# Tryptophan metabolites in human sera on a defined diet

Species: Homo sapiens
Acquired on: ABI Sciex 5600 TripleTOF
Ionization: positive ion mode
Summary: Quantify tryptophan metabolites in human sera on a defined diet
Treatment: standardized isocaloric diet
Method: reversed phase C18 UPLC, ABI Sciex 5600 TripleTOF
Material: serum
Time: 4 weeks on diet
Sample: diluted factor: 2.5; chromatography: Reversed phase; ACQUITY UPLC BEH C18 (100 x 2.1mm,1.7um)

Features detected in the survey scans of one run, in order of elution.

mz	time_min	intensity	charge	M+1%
142.099	2.26	6.3e1	-	-
159.128	2.26	5.1e1	-	-
153.144	2.30	6.0e1	-	-
170.134	2.30	5.0e1	-	-
177.181	2.30	2.9e1	-	-
130.084	2.34	1.0e2	-	-
249.083	2.34	9.6e1	-	-
255.258	2.34	7.0e1	-	-
215.991	2.34	5.4e1	-	-
164.088	2.34	4.6e1	-	-
231.036	2.38	1.3e2	-	-
185.097	2.38	5.8e1	-	-
285.309	2.38	4.0e1	-	-
247.155	2.42	4.8e2	-	-
101.068	2.42	9.7e1	-	-
172.992	2.42	5.1e1	-	-
261.175	2.42	5.0e1	-	-
127.086	2.42	4.2e1	-	-
167.073	2.46	3.2e2	-	-
151.076	2.46	1.3e2	-	-
173.145	2.49	1.2e2	-	-
153.068	2.49	9.6e1	-	-
179.124	2.49	7.3e1	-	-
213.944	2.49	6.7e1	-	-
168.116	2.49	6.7e1	-	-
189.974	2.49	4.8e1	-	-
116.983	2.49	4.6e1	-	-
279.130	2.53	3.9e2	-	-
236.963	2.53	1.9e2	-	-
355.111	2.53	1.6e2	-	-
356.109	2.53	1.3e2	-	-
141.002	2.53	1.1e2	-	-
126.068	2.53	1.1e2	-	-
171.095	2.53	1.1e2	-	-
129.982	2.53	1.0e2	-	-
135.958	2.53	9.4e1	-	-
215.039	2.53	8.3e1	-	-
157.099	2.53	8.0e1	-	-
121.074	2.53	7.8e1	-	-
201.135	2.53	7.6e1	-	-
224.088	2.53	7.5e1	-	-
327.116	2.53	7.2e1	-	-
232.137	2.53	7.2e1	-	-
140.083	2.53	6.5e1	-	-
185.943	2.53	6.5e1	-	-
191.956	2.53	6.2e1	-	-
188.111	2.53	5.7e1	-	-
133.039	2.53	5.3e1	-	-
141.080	2.53	5.2e1	-	-
196.931	2.53	5.2e1	-	-
89.066	2.53	4.2e1	-	-
111.126	2.53	3.0e1	-	-
107.913	2.53	2.8e1	-	-
55.937	2.57	1.9e2	-	-
178.104	2.57	5.6e1	-	-
355.147	2.57	5.2e1	-	-
121.111	2.57	4.9e1	-	-
210.956	2.57	4.8e1	-	-
221.138	2.57	4.7e1	-	-
241.912	2.57	4.6e1	-	-
61.043	2.61	3.6e2	-	-
373.145	2.61	1.7e2	-	-
170.108	2.61	1.7e2	-	-
94.973	2.61	1.3e2	-	-
161.026	2.61	1.0e2	-	-
163.129	2.61	9.8e1	-	-
98.067	2.61	9.6e1	-	-
171.014	2.61	8.9e1	-	-
282.310	2.61	8.1e1	-	-
194.099	2.61	7.3e1	-	-
150.036	2.61	6.9e1	-	-
223.090	2.61	6.9e1	-	-
243.994	2.61	5.7e1	-	-
135.092	2.61	4.7e1	-	-
95.055	2.61	3.9e1	-	-
148.108	2.61	3.9e1	-	-
128.118	2.61	3.0e1	-	-
352.351	2.65	4.8e2	-	-
185.102	2.65	1.1e2	-	-
258.914	2.65	8.3e1	-	-
351.343	2.65	7.8e1	-	-
293.888	2.65	6.7e1	-	-
218.129	2.65	6.5e1	-	-
201.095	2.65	6.3e1	-	-
108.089	2.65	5.4e1	-	-
158.018	2.65	4.6e1	-	-
150.944	2.65	4.5e1	-	-
221.208	2.65	4.3e1	-	-
163.955	2.65	4.1e1	-	-
154.983	2.65	3.8e1	-	-
69.038	2.65	3.4e1	-	-
211.129	2.69	2.0e2	-	-
341.131	2.69	1.4e2	-	-
146.131	2.69	1.3e2	-	-
196.125	2.69	1.0e2	-	-
225.981	2.69	8.7e1	-	-
162.012	2.69	7.2e1	-	-
354.357	2.69	6.4e1	-	-
119.097	2.69	5.7e1	-	-
82.019	2.69	4.6e1	-	-
132.014	2.69	4.5e1	-	-
105.043	2.69	4.5e1	-	-
109.085	2.69	3.9e1	-	-
133.112	2.69	3.6e1	-	-
175.993	2.72	1.8e2	-	-
167.086	2.72	1.0e2	-	-
172.995	2.72	5.3e1	-	-
83.945	2.72	4.2e1	-	-
169.114	2.76	3.5e2	-	-
143.971	2.76	2.9e2	-	-
126.977	2.76	2.1e2	-	-
123.065	2.76	1.8e2	-	-
233.122	2.76	1.3e2	-	-
139.051	2.76	1.2e2	-	-
87.950	2.76	1.0e2	-	-
102.064	2.76	1.0e2	-	-
355.153	2.76	9.4e1	-	-
234.005	2.76	8.9e1	-	-
271.292	2.76	8.9e1	-	-
158.094	2.76	8.4e1	-	-
83.055	2.76	8.3e1	-	-
139.087	2.76	8.3e1	-	-
142.100	2.76	7.9e1	-	-
181.102	2.76	7.8e1	-	-
155.194	2.76	7.8e1	-	-
262.886	2.76	6.8e1	-	-
137.145	2.76	5.9e1	-	-
123.053	2.76	5.5e1	-	-
173.095	2.80	1.6e2	-	-
128.080	2.80	1.2e2	-	-
141.001	2.80	1.1e2	-	-
152.084	2.80	7.3e1	-	-
178.141	2.80	6.2e1	-	-
221.177	2.80	4.7e1	-	-
335.164	2.84	2.5e2	-	-
220.204	2.84	2.1e2	-	-
195.138	2.84	1.7e2	-	-
111.053	2.84	1.6e2	-	-
279.122	2.84	1.5e2	-	-
109.074	2.84	1.4e2	-	-
181.114	2.84	1.3e2	-	-
239.262	2.84	1.2e2	-	-
200.094	2.84	1.1e2	-	-
143.094	2.84	1.1e2	-	-
135.129	2.84	9.3e1	-	-
185.115	2.84	7.9e1	-	-
213.142	2.84	7.8e1	-	-
70.070	2.84	6.7e1	-	-
141.104	2.84	6.4e1	-	-
148.052	2.84	6.0e1	-	-
159.128	2.84	5.6e1	-	-
191.951	2.84	5.6e1	-	-
191.124	2.84	5.6e1	-	-
135.056	2.84	5.2e1	-	-
111.089	2.84	4.4e1	-	-
88.047	2.84	4.2e1	-	-
140.000	2.88	8.0e1	-	-
155.123	2.88	5.4e1	-	-
253.206	2.88	5.2e1	-	-
168.081	2.88	4.9e1	-	-
184.903	2.92	8.6e1	-	-
258.914	2.95	6.8e1	-	-
156.080	2.95	3.7e1	-	-
371.142	2.99	5.5e2	-	-
179.089	2.99	2.7e2	-	-
130.080	2.99	1.7e2	-	-
101.972	2.99	1.7e2	-	-
121.110	2.99	1.5e2	-	-
154.982	2.99	1.2e2	-	-
110.017	2.99	1.2e2	-	-
239.114	2.99	9.6e1	-	-
125.107	2.99	5.6e1	-	-
185.003	2.99	4.2e1	-	-
115.063	3.03	5.1e2	-	-
91.061	3.03	3.8e2	-	-
130.170	3.03	1.6e2	-	-
141.067	3.03	1.1e2	-	-
113.069	3.03	1.0e2	-	-
130.097	3.07	3.5e2	-	-
102.099	3.07	1.3e2	-	-
157.112	3.07	1.1e2	-	-
84.086	3.07	1.1e2	-	-
167.933	3.11	1.1e2	-	-
383.338	3.11	7.5e1	-	-
218.009	3.15	2.2e2	-	-
153.105	3.15	4.9e1	-	-
55.010	3.22	2.2e2	-	-
137.073	3.22	2.1e2	-	-
173.095	3.22	1.7e2	-	-
158.096	3.22	1.7e2	-	-
121.075	3.22	1.4e2	-	-
180.082	3.22	8.6e1	-	-
158.168	3.22	7.6e1	-	-
123.127	3.22	6.2e1	-	-
163.126	3.22	4.9e1	-	-
56.014	3.22	4.6e1	-	-
183.084	3.22	3.3e1	-	-
97.036	3.22	3.0e1	-	-
64.002	3.26	2.3e2	-	-
109.073	3.26	7.9e1	-	-
